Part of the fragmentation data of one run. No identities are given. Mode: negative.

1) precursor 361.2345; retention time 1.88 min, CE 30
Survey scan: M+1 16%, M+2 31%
[279.2317,999]
[361.2344,160]

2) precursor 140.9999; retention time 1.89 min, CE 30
[70.2265,999]
[83.0247,926]
[87.9412,825]
[131.2313,767]

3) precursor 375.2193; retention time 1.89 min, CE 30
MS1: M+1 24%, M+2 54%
[279.2317,999]
[314.8737,24]
[274.8810,14]

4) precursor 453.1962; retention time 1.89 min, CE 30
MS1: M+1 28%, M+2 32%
[172.9563,999]
[154.9457,678]
[279.2314,221]
[304.2182,20]
[422.9826,13]

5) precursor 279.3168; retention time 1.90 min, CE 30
[279.2315,999]
[279.1589,10]
[279.3242,8]
[279.3049,6]

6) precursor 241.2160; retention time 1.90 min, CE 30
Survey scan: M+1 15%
[241.2160,999]
[197.8967,9]

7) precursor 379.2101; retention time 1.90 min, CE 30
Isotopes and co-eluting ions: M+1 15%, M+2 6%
[279.2316,999]
[98.9702,626]
[281.2381,133]
[280.2353,77]
[78.9642,18]
[96.9745,11]

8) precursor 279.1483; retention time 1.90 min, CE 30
[196.4782,999]

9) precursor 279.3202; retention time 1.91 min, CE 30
[279.2316,999]
[279.1580,12]
[279.3262,8]

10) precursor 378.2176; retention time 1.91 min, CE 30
[280.2350,999]
[279.2317,377]
[198.9737,28]

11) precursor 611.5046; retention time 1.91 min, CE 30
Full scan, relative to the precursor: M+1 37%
[279.2316,999]

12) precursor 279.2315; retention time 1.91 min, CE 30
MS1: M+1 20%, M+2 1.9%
[279.2316,999]
[279.1596,8]
[279.3223,7]
[279.3061,7]
[279.1755,5]

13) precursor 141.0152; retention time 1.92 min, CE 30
[96.7366,999]
[74.7438,913]
[77.0396,904]

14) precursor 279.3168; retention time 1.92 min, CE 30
[279.2316,999]
[279.3063,11]
[279.2892,6]
[279.1746,5]

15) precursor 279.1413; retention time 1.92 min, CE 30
[279.2316,999]
[279.3038,9]
[279.2882,7]
[279.1400,7]
[279.1569,6]

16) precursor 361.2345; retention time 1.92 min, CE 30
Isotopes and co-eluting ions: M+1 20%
[279.2317,999]
[361.2346,163]
[279.3060,11]

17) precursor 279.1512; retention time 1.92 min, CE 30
[197.9153,999]
[261.2214,590]

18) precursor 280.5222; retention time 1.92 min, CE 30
[70.0569,999]
[70.0618,474]

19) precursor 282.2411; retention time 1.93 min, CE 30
[282.2409,999]
[70.5584,11]

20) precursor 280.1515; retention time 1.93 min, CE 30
[70.0571,999]
[70.0617,490]

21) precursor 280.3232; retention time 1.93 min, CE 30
[70.0569,999]
[70.0618,553]

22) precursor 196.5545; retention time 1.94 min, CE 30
[154.9455,999]
[78.7928,884]
[75.2667,738]
[70.2647,728]

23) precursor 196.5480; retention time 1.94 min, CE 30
[159.5267,999]
[100.6831,974]
[136.6769,964]
[79.4153,872]
[181.0014,865]
[88.3417,860]
[171.4622,849]

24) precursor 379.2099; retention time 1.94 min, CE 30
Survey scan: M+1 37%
[279.2317,999]
[98.9703,537]
[281.2378,117]
[280.2350,80]
[96.9744,12]
[78.9638,11]

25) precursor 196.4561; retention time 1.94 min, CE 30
[90.9105,999]
[164.6787,983]
[72.5814,956]
[84.7482,898]
[78.2187,878]

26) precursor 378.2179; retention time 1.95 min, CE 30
[280.2352,999]
[279.2316,311]
[280.1985,13]
[304.2142,13]

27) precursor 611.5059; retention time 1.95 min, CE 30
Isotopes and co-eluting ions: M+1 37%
[279.2316,999]
[197.7931,21]
[197.8141,13]

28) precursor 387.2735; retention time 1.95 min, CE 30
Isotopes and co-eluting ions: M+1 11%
[198.9663,999]
[119.6157,250]
[122.7359,220]
[80.3545,214]

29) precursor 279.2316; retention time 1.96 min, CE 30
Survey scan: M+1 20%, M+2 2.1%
[279.2317,999]
[199.3755,14]

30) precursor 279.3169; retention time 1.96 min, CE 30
[279.2316,999]
[279.3040,10]
[279.1582,5]

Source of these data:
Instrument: Thermo Q Exactive Plus Orbitrap
Method: CSH, negative mode
Run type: pooled QC
Sample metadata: material: Jejunum
Data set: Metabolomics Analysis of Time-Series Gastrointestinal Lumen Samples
